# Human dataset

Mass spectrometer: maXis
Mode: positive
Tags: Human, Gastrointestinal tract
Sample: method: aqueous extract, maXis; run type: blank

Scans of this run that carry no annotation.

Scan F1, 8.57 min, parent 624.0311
```text
622.029 / 1.00
540.004 / 0.11
477.986 / 0.05
558.015 / 0.04
```

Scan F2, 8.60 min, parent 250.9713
```text
115.959 / 1.00
133.968 / 0.28
116.962 / 0.09
192.966 / 0.07
149.869 / 0.06
222.123 / 0.05
117.959 / 0.05
206.928 / 0.05
97.969 / 0.05
156.892 / 0.05
191.102 / 0.05
223.907 / 0.05
218.888 / 0.05
69.883 / 0.05
168.939 / 0.05
186.934 / 0.05
152.946 / 0.05
85.105 / 0.04
155.045 / 0.04
129.005 / 0.04
170.960 / 0.04
226.892 / 0.04
```

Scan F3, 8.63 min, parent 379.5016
```text
115.958 / 1.00
222.900 / 0.38
247.931 / 0.36
133.970 / 0.31
337.182 / 0.30
204.889 / 0.28
355.188 / 0.28
203.901 / 0.28
229.919 / 0.27
240.914 / 0.26
157.972 / 0.24
335.165 / 0.24
287.946 / 0.22
159.972 / 0.21
125.991 / 0.20
311.948 / 0.20
332.938 / 0.20
243.939 / 0.20
113.964 / 0.19
295.974 / 0.19
246.921 / 0.19
331.944 / 0.19
```

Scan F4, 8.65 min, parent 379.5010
```text
115.959 / 1.00
355.188 / 0.27
133.968 / 0.25
287.945 / 0.23
243.937 / 0.23
311.946 / 0.22
245.933 / 0.22
113.962 / 0.19
353.956 / 0.19
204.891 / 0.18
267.940 / 0.17
148.970 / 0.16
246.919 / 0.16
244.926 / 0.14
265.944 / 0.14
335.164 / 0.14
373.960 / 0.14
116.961 / 0.14
202.973 / 0.13
229.921 / 0.13
254.931 / 0.13
238.873 / 0.13
```

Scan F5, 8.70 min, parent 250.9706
```text
115.959 / 1.00
133.969 / 0.41
114.964 / 0.16
116.960 / 0.10
134.972 / 0.08
184.963 / 0.08
177.914 / 0.08
201.867 / 0.08
185.924 / 0.07
169.878 / 0.07
149.030 / 0.07
162.909 / 0.07
216.990 / 0.07
233.894 / 0.06
205.900 / 0.06
134.907 / 0.06
141.953 / 0.06
175.009 / 0.06
178.971 / 0.06
146.903 / 0.06
171.014 / 0.06
211.138 / 0.06
```

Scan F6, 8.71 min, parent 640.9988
```text
602.015 / 1.00
582.018 / 0.34
622.029 / 0.26
376.951 / 0.24
404.367 / 0.24
603.015 / 0.23
348.752 / 0.22
404.806 / 0.22
312.889 / 0.21
461.943 / 0.21
244.997 / 0.21
496.802 / 0.20
540.024 / 0.19
415.855 / 0.19
416.415 / 0.19
184.037 / 0.19
232.077 / 0.19
264.946 / 0.19
465.315 / 0.19
341.808 / 0.18
419.936 / 0.18
497.396 / 0.18
```

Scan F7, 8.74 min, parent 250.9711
```text
115.959 / 1.00
133.968 / 0.53
152.946 / 0.11
114.957 / 0.08
174.938 / 0.08
148.911 / 0.08
167.916 / 0.08
89.927 / 0.07
229.929 / 0.07
172.980 / 0.07
99.986 / 0.07
159.926 / 0.07
203.931 / 0.07
113.961 / 0.07
173.967 / 0.07
188.910 / 0.07
152.869 / 0.06
127.941 / 0.06
158.930 / 0.06
171.863 / 0.06
183.006 / 0.06
187.873 / 0.06
```

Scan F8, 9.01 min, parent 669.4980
```text
622.025 / 1.00
623.023 / 0.31
540.001 / 0.28
287.947 / 0.10
602.021 / 0.07
509.101 / 0.07
124.913 / 0.07
618.995 / 0.07
167.999 / 0.07
649.976 / 0.07
329.950 / 0.06
230.934 / 0.06
331.946 / 0.06
337.160 / 0.06
476.971 / 0.06
245.932 / 0.06
342.705 / 0.06
228.962 / 0.06
356.959 / 0.06
624.006 / 0.06
298.897 / 0.05
332.291 / 0.05
```

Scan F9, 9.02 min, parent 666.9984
```text
622.026 / 1.00
602.015 / 0.18
540.003 / 0.16
623.029 / 0.15
477.979 / 0.07
624.023 / 0.06
558.016 / 0.06
597.456 / 0.06
394.037 / 0.05
582.014 / 0.04
268.979 / 0.04
621.307 / 0.04
519.992 / 0.04
437.987 / 0.04
559.017 / 0.04
563.122 / 0.04
603.021 / 0.04
656.943 / 0.04
357.199 / 0.04
125.988 / 0.04
165.945 / 0.04
350.986 / 0.04
```

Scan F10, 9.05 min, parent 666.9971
```text
622.024 / 1.00
540.000 / 0.13
623.032 / 0.10
602.018 / 0.08
413.978 / 0.06
307.989 / 0.05
375.213 / 0.05
506.566 / 0.05
343.817 / 0.05
582.015 / 0.05
656.984 / 0.04
393.965 / 0.04
603.020 / 0.04
520.001 / 0.04
625.720 / 0.04
622.140 / 0.04
291.924 / 0.04
407.892 / 0.04
111.043 / 0.04
223.919 / 0.04
518.962 / 0.04
645.333 / 0.04
```

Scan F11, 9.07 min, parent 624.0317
```text
622.029 / 1.00
540.004 / 0.12
477.988 / 0.05
558.015 / 0.04
393.969 / 0.03
```

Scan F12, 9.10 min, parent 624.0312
```text
622.029 / 1.00
540.004 / 0.12
477.987 / 0.05
558.014 / 0.04
393.969 / 0.03
```

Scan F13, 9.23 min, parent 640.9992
```text
602.018 / 1.00
603.024 / 0.24
518.006 / 0.19
568.242 / 0.14
622.033 / 0.13
371.972 / 0.13
427.821 / 0.13
534.881 / 0.12
229.016 / 0.11
582.018 / 0.11
377.998 / 0.10
638.975 / 0.10
255.001 / 0.10
475.199 / 0.10
357.154 / 0.10
403.999 / 0.10
219.171 / 0.09
328.000 / 0.09
309.767 / 0.09
317.997 / 0.09
581.982 / 0.09
435.200 / 0.09
```

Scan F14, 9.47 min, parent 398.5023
```text
115.959 / 1.00
133.971 / 0.40
316.982 / 0.27
311.942 / 0.23
393.971 / 0.22
274.924 / 0.21
113.963 / 0.19
250.976 / 0.19
336.987 / 0.19
333.950 / 0.18
326.986 / 0.18
288.932 / 0.17
204.972 / 0.17
269.935 / 0.17
313.204 / 0.17
245.934 / 0.16
117.959 / 0.16
165.947 / 0.15
285.167 / 0.15
394.007 / 0.15
177.977 / 0.15
229.920 / 0.15
```

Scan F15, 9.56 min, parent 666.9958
```text
622.028 / 1.00
623.027 / 0.27
477.997 / 0.13
540.003 / 0.13
602.018 / 0.12
323.222 / 0.10
624.039 / 0.09
415.973 / 0.09
382.203 / 0.09
638.980 / 0.09
574.228 / 0.08
186.120 / 0.08
479.027 / 0.08
496.390 / 0.08
459.997 / 0.08
489.219 / 0.08
472.102 / 0.08
375.036 / 0.08
226.087 / 0.07
68.080 / 0.07
443.210 / 0.07
123.056 / 0.07
```

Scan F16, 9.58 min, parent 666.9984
```text
622.024 / 1.00
623.030 / 0.30
602.024 / 0.16
553.138 / 0.10
485.897 / 0.09
445.125 / 0.09
328.187 / 0.09
182.093 / 0.08
520.221 / 0.08
110.004 / 0.08
158.072 / 0.08
227.106 / 0.08
411.981 / 0.08
217.133 / 0.08
543.044 / 0.08
377.218 / 0.08
341.143 / 0.08
421.958 / 0.08
391.992 / 0.08
469.114 / 0.08
540.005 / 0.08
340.017 / 0.07
```

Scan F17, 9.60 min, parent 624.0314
```text
622.029 / 1.00
540.004 / 0.12
477.987 / 0.04
558.013 / 0.04
475.991 / 0.03
```

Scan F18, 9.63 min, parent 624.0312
```text
622.029 / 1.00
540.005 / 0.13
477.988 / 0.05
558.014 / 0.04
```

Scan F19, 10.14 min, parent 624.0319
```text
622.028 / 1.00
540.005 / 0.12
477.987 / 0.05
558.014 / 0.05
393.969 / 0.04
475.993 / 0.03
```

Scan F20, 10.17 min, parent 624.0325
```text
622.029 / 1.00
540.004 / 0.12
477.988 / 0.05
558.015 / 0.04
455.987 / 0.03
```

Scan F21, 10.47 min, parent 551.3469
```text
551.349 / 1.00
136.051 / 0.10
277.209 / 0.10
326.979 / 0.10
301.134 / 0.10
322.659 / 0.10
339.190 / 0.09
154.018 / 0.08
272.123 / 0.08
204.958 / 0.08
308.811 / 0.08
464.193 / 0.08
339.915 / 0.08
142.056 / 0.08
183.120 / 0.08
189.056 / 0.08
199.113 / 0.08
283.925 / 0.08
290.856 / 0.08
416.699 / 0.08
271.258 / 0.08
453.045 / 0.08
```

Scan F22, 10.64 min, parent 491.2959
```text
491.294 / 1.00
351.246 / 0.24
158.978 / 0.16
252.096 / 0.15
422.715 / 0.15
342.926 / 0.14
365.162 / 0.14
399.187 / 0.12
471.032 / 0.11
181.022 / 0.10
184.105 / 0.10
380.740 / 0.10
214.080 / 0.10
368.669 / 0.10
162.905 / 0.10
260.907 / 0.10
349.829 / 0.10
107.057 / 0.10
198.994 / 0.10
359.156 / 0.09
384.703 / 0.09
425.705 / 0.09
```

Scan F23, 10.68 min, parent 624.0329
```text
622.029 / 1.00
540.004 / 0.13
477.988 / 0.05
558.014 / 0.04
```

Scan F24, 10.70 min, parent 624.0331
```text
622.029 / 1.00
540.004 / 0.11
558.014 / 0.05
477.987 / 0.04
```

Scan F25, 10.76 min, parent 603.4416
```text
603.443 / 1.00
601.433 / 0.09
364.025 / 0.08
174.860 / 0.07
386.963 / 0.07
173.826 / 0.07
284.809 / 0.07
387.730 / 0.07
297.219 / 0.07
436.026 / 0.07
550.697 / 0.06
191.028 / 0.06
296.079 / 0.06
343.008 / 0.06
219.174 / 0.06
437.152 / 0.06
466.952 / 0.06
404.963 / 0.06
454.726 / 0.06
343.218 / 0.06
524.666 / 0.06
259.122 / 0.05
```

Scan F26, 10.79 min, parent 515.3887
```text
515.392 / 1.00
188.102 / 0.19
118.080 / 0.17
239.255 / 0.16
470.425 / 0.16
234.105 / 0.15
298.990 / 0.15
283.352 / 0.15
327.159 / 0.14
227.894 / 0.14
255.056 / 0.14
512.450 / 0.14
339.179 / 0.14
190.131 / 0.14
412.672 / 0.14
232.923 / 0.14
273.117 / 0.13
327.008 / 0.13
433.250 / 0.13
272.956 / 0.13
370.746 / 0.13
132.108 / 0.13
```

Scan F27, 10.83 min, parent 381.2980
```text
338.343 / 1.00
303.306 / 0.95
214.255 / 0.85
177.164 / 0.75
381.300 / 0.71
192.179 / 0.57
125.101 / 0.54
181.204 / 0.53
321.314 / 0.53
95.083 / 0.52
99.084 / 0.50
135.116 / 0.50
116.967 / 0.47
154.028 / 0.47
255.071 / 0.46
321.269 / 0.46
97.068 / 0.45
113.108 / 0.45
267.100 / 0.45
375.955 / 0.45
148.072 / 0.43
185.005 / 0.43
```

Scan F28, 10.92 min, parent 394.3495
```text
394.350 / 1.00
134.097 / 0.46
174.993 / 0.25
156.979 / 0.21
381.240 / 0.20
184.986 / 0.19
170.998 / 0.18
229.158 / 0.17
339.194 / 0.16
126.965 / 0.15
182.031 / 0.15
322.255 / 0.15
313.165 / 0.14
185.012 / 0.14
97.067 / 0.13
295.123 / 0.12
131.000 / 0.12
225.052 / 0.12
124.991 / 0.12
214.023 / 0.12
303.242 / 0.11
155.037 / 0.11
```

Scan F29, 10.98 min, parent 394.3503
```text
394.350 / 1.00
134.098 / 0.14
323.263 / 0.05
135.102 / 0.03
115.964 / 0.03
349.238 / 0.02
239.061 / 0.02
283.218 / 0.02
324.125 / 0.02
331.177 / 0.02
88.937 / 0.02
184.900 / 0.02
164.019 / 0.02
201.055 / 0.02
215.106 / 0.02
322.262 / 0.02
187.032 / 0.02
134.120 / 0.02
147.023 / 0.02
243.104 / 0.02
392.304 / 0.02
174.014 / 0.02
```

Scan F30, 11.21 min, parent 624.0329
```text
622.029 / 1.00
540.005 / 0.11
558.014 / 0.06
477.989 / 0.05
393.969 / 0.04
```

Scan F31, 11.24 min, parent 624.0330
```text
622.029 / 1.00
540.005 / 0.12
477.989 / 0.05
558.017 / 0.04
455.986 / 0.04
```

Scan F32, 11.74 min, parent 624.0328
```text
622.029 / 1.00
540.005 / 0.12
477.987 / 0.05
558.015 / 0.04
455.986 / 0.04
393.969 / 0.04
475.991 / 0.04
```

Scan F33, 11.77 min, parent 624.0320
```text
622.029 / 1.00
540.005 / 0.13
477.988 / 0.05
558.014 / 0.04
393.968 / 0.04
475.992 / 0.03
```

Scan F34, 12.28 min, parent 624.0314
```text
622.029 / 1.00
540.004 / 0.10
477.988 / 0.05
558.014 / 0.04
475.991 / 0.03
```

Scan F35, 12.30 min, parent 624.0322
```text
622.028 / 1.00
540.004 / 0.11
477.987 / 0.05
558.014 / 0.04
393.968 / 0.03
```

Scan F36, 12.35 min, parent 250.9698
```text
115.959 / 1.00
133.969 / 0.38
116.961 / 0.13
113.965 / 0.10
117.959 / 0.08
117.998 / 0.08
204.846 / 0.08
229.993 / 0.07
137.961 / 0.06
170.994 / 0.06
211.081 / 0.06
138.996 / 0.06
170.956 / 0.06
156.986 / 0.05
134.990 / 0.05
167.916 / 0.05
126.945 / 0.05
182.993 / 0.05
224.041 / 0.05
134.969 / 0.05
146.900 / 0.05
178.997 / 0.05
```

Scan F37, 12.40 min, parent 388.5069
```text
115.959 / 1.00
133.968 / 0.34
141.955 / 0.26
159.970 / 0.24
373.967 / 0.22
311.940 / 0.21
287.938 / 0.21
229.926 / 0.20
246.853 / 0.20
340.844 / 0.19
228.842 / 0.19
325.166 / 0.18
355.955 / 0.18
113.963 / 0.18
327.164 / 0.18
138.985 / 0.16
116.959 / 0.16
306.874 / 0.16
286.983 / 0.16
185.943 / 0.15
97.933 / 0.15
123.989 / 0.15
```

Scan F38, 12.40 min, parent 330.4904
```text
208.881 / 1.00
190.872 / 0.87
172.861 / 0.64
226.891 / 0.54
202.875 / 0.40
282.881 / 0.37
218.865 / 0.32
156.866 / 0.23
236.877 / 0.23
201.865 / 0.22
124.086 / 0.21
254.887 / 0.21
180.886 / 0.20
200.870 / 0.19
246.860 / 0.19
176.971 / 0.18
264.875 / 0.18
191.871 / 0.18
220.885 / 0.17
192.871 / 0.16
162.875 / 0.15
256.895 / 0.15
```

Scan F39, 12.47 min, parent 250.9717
```text
115.959 / 1.00
133.970 / 0.38
131.974 / 0.11
116.960 / 0.11
99.989 / 0.10
178.911 / 0.08
198.926 / 0.08
156.890 / 0.07
46.026 / 0.06
149.072 / 0.06
113.965 / 0.05
212.872 / 0.05
152.965 / 0.05
168.972 / 0.05
127.865 / 0.05
171.985 / 0.05
203.874 / 0.05
113.020 / 0.04
192.015 / 0.04
167.927 / 0.04
110.044 / 0.04
203.905 / 0.04
```

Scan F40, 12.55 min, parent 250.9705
```text
115.959 / 1.00
133.969 / 0.75
113.962 / 0.22
116.962 / 0.12
114.961 / 0.08
96.972 / 0.07
156.888 / 0.07
205.017 / 0.07
79.947 / 0.07
132.975 / 0.07
200.919 / 0.07
129.068 / 0.07
117.959 / 0.06
151.088 / 0.06
151.979 / 0.06
157.927 / 0.06
150.917 / 0.06
126.967 / 0.06
188.969 / 0.06
189.109 / 0.06
168.985 / 0.06
227.953 / 0.06
```

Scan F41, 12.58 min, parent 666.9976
```text
622.026 / 1.00
623.027 / 0.16
540.002 / 0.10
558.025 / 0.09
455.978 / 0.08
246.860 / 0.07
477.991 / 0.06
415.977 / 0.06
519.990 / 0.06
602.037 / 0.05
226.961 / 0.05
517.780 / 0.05
316.772 / 0.04
208.903 / 0.04
218.868 / 0.04
533.200 / 0.04
332.961 / 0.04
472.828 / 0.04
645.080 / 0.04
281.897 / 0.04
345.212 / 0.04
351.806 / 0.04
```

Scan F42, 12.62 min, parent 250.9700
```text
115.959 / 1.00
133.970 / 0.30
116.959 / 0.10
151.974 / 0.09
113.963 / 0.09
167.914 / 0.09
211.980 / 0.08
99.989 / 0.08
96.941 / 0.07
242.933 / 0.07
219.925 / 0.07
236.920 / 0.07
143.023 / 0.06
219.872 / 0.06
242.840 / 0.06
80.007 / 0.06
155.974 / 0.06
192.964 / 0.06
194.957 / 0.06
176.029 / 0.06
178.020 / 0.06
114.960 / 0.06
```

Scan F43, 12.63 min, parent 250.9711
```text
115.960 / 1.00
133.970 / 0.27
113.966 / 0.11
117.957 / 0.10
135.980 / 0.05
194.799 / 0.05
226.937 / 0.05
134.923 / 0.04
188.841 / 0.04
151.983 / 0.04
230.004 / 0.04
200.874 / 0.04
131.975 / 0.04
205.914 / 0.04
206.980 / 0.04
123.946 / 0.04
197.932 / 0.04
203.185 / 0.04
229.971 / 0.04
194.111 / 0.04
178.918 / 0.04
212.020 / 0.04
```

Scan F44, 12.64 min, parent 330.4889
```text
172.861 / 1.00
208.882 / 1.00
190.872 / 0.93
226.893 / 0.74
202.871 / 0.40
201.867 / 0.37
264.870 / 0.37
246.859 / 0.37
200.867 / 0.33
227.892 / 0.31
282.885 / 0.30
156.863 / 0.25
236.876 / 0.22
218.866 / 0.20
160.931 / 0.18
209.878 / 0.18
225.893 / 0.17
173.862 / 0.16
215.896 / 0.15
254.887 / 0.15
179.883 / 0.14
157.871 / 0.13
```

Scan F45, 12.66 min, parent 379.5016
```text
115.960 / 1.00
133.968 / 0.35
331.211 / 0.34
355.198 / 0.31
204.976 / 0.29
270.921 / 0.29
204.887 / 0.29
125.991 / 0.27
337.181 / 0.26
313.201 / 0.26
335.163 / 0.25
271.935 / 0.24
176.896 / 0.22
243.937 / 0.22
247.929 / 0.22
353.958 / 0.21
332.941 / 0.20
244.923 / 0.20
373.958 / 0.20
186.962 / 0.20
311.949 / 0.19
290.927 / 0.19
```

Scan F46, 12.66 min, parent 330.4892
```text
190.870 / 1.00
172.859 / 0.56
226.893 / 0.50
246.862 / 0.36
208.881 / 0.35
200.866 / 0.35
218.874 / 0.20
236.877 / 0.20
198.899 / 0.18
189.873 / 0.18
238.892 / 0.18
171.863 / 0.17
282.881 / 0.16
307.135 / 0.13
227.894 / 0.12
163.935 / 0.12
202.870 / 0.11
204.855 / 0.11
214.895 / 0.11
248.857 / 0.11
176.958 / 0.11
100.928 / 0.10
```

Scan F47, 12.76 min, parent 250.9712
```text
115.959 / 1.00
133.968 / 0.52
114.963 / 0.14
208.947 / 0.13
112.965 / 0.13
117.958 / 0.12
113.965 / 0.11
205.934 / 0.10
125.962 / 0.09
185.922 / 0.09
230.958 / 0.09
234.905 / 0.09
212.881 / 0.09
152.948 / 0.08
208.854 / 0.08
175.915 / 0.08
206.913 / 0.08
228.884 / 0.08
159.005 / 0.08
133.990 / 0.08
150.968 / 0.08
146.997 / 0.08
```

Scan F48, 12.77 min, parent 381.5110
```text
115.958 / 1.00
204.891 / 0.33
229.919 / 0.32
371.965 / 0.32
222.896 / 0.26
313.200 / 0.25
247.935 / 0.24
204.971 / 0.24
373.959 / 0.23
207.950 / 0.20
241.050 / 0.20
133.969 / 0.18
331.212 / 0.17
267.935 / 0.16
185.009 / 0.16
209.029 / 0.15
328.792 / 0.13
332.831 / 0.13
156.978 / 0.13
277.970 / 0.13
312.994 / 0.13
285.863 / 0.13
```

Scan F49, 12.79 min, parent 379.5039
```text
115.958 / 1.00
335.162 / 0.29
247.929 / 0.25
333.949 / 0.24
333.159 / 0.21
228.974 / 0.19
208.834 / 0.18
133.971 / 0.18
336.165 / 0.18
246.921 / 0.17
295.201 / 0.17
228.908 / 0.17
356.199 / 0.16
229.918 / 0.16
337.181 / 0.15
329.943 / 0.14
179.049 / 0.14
114.958 / 0.13
102.998 / 0.13
328.958 / 0.13
240.914 / 0.12
212.915 / 0.12
```

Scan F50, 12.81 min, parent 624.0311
```text
622.029 / 1.00
540.005 / 0.12
477.988 / 0.05
558.015 / 0.04
```

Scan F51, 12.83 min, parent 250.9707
```text
115.959 / 1.00
133.969 / 0.16
131.970 / 0.15
116.963 / 0.11
117.961 / 0.10
154.961 / 0.10
115.919 / 0.08
97.957 / 0.08
178.992 / 0.08
206.980 / 0.08
207.873 / 0.08
130.899 / 0.08
114.962 / 0.07
132.954 / 0.07
185.926 / 0.07
225.870 / 0.07
167.917 / 0.07
136.006 / 0.07
183.965 / 0.07
203.942 / 0.06
228.944 / 0.06
119.082 / 0.06
```

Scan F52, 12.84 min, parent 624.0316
```text
622.028 / 1.00
540.004 / 0.12
477.987 / 0.05
558.014 / 0.04
393.969 / 0.03
```

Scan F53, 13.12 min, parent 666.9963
```text
622.027 / 1.00
540.010 / 0.21
623.030 / 0.16
475.991 / 0.08
602.011 / 0.07
624.033 / 0.07
649.510 / 0.07
477.979 / 0.06
457.995 / 0.06
541.008 / 0.06
309.970 / 0.06
337.186 / 0.05
641.007 / 0.05
174.980 / 0.05
603.016 / 0.05
593.318 / 0.05
371.964 / 0.05
455.981 / 0.05
125.986 / 0.05
291.930 / 0.05
331.211 / 0.05
378.222 / 0.05
```

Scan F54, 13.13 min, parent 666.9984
```text
622.025 / 1.00
540.008 / 0.21
602.011 / 0.21
623.029 / 0.15
558.008 / 0.14
393.966 / 0.14
624.027 / 0.09
267.056 / 0.08
394.972 / 0.08
457.961 / 0.07
478.009 / 0.07
628.995 / 0.06
517.993 / 0.06
477.403 / 0.06
209.898 / 0.06
456.987 / 0.06
519.990 / 0.06
622.715 / 0.06
212.913 / 0.06
339.192 / 0.06
648.982 / 0.05
475.988 / 0.05
```

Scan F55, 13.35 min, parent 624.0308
```text
622.028 / 1.00
540.004 / 0.12
477.988 / 0.05
558.014 / 0.04
393.969 / 0.03
```

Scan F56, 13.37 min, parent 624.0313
```text
622.029 / 1.00
540.005 / 0.10
477.987 / 0.05
558.014 / 0.04
393.969 / 0.03
```

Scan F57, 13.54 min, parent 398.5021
```text
115.960 / 1.00
133.968 / 0.69
247.932 / 0.35
326.979 / 0.28
117.962 / 0.23
116.962 / 0.23
373.963 / 0.22
316.982 / 0.22
227.925 / 0.20
113.961 / 0.19
336.992 / 0.19
125.990 / 0.19
287.943 / 0.19
330.001 / 0.19
271.997 / 0.18
167.938 / 0.18
271.938 / 0.17
245.934 / 0.17
212.909 / 0.16
131.975 / 0.16
190.103 / 0.16
395.967 / 0.16
```

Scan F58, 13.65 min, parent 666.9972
```text
622.026 / 1.00
623.022 / 0.20
540.003 / 0.12
602.021 / 0.09
477.982 / 0.08
616.293 / 0.08
531.553 / 0.08
303.177 / 0.07
136.930 / 0.07
129.100 / 0.07
163.989 / 0.07
343.224 / 0.07
260.153 / 0.07
245.169 / 0.06
351.944 / 0.06
451.324 / 0.06
290.113 / 0.06
302.122 / 0.06
156.981 / 0.06
231.112 / 0.06
278.076 / 0.06
353.960 / 0.06
```

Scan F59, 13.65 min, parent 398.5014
```text
115.960 / 1.00
133.968 / 0.41
295.978 / 0.34
373.962 / 0.32
292.916 / 0.30
117.958 / 0.26
131.973 / 0.20
391.980 / 0.19
229.918 / 0.19
290.926 / 0.19
331.956 / 0.18
375.949 / 0.17
313.939 / 0.17
182.968 / 0.17
247.932 / 0.16
243.937 / 0.16
245.937 / 0.16
248.915 / 0.16
329.016 / 0.15
353.955 / 0.15
134.972 / 0.14
185.050 / 0.13
```

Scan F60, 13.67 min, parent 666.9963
```text
622.025 / 1.00
623.034 / 0.19
540.010 / 0.19
624.045 / 0.11
622.129 / 0.10
626.023 / 0.09
427.221 / 0.09
391.209 / 0.09
129.113 / 0.09
198.117 / 0.08
249.056 / 0.08
325.790 / 0.08
230.071 / 0.08
478.677 / 0.08
481.211 / 0.08
110.070 / 0.08
354.230 / 0.08
393.972 / 0.08
401.171 / 0.08
477.988 / 0.08
384.807 / 0.08
453.941 / 0.08
```
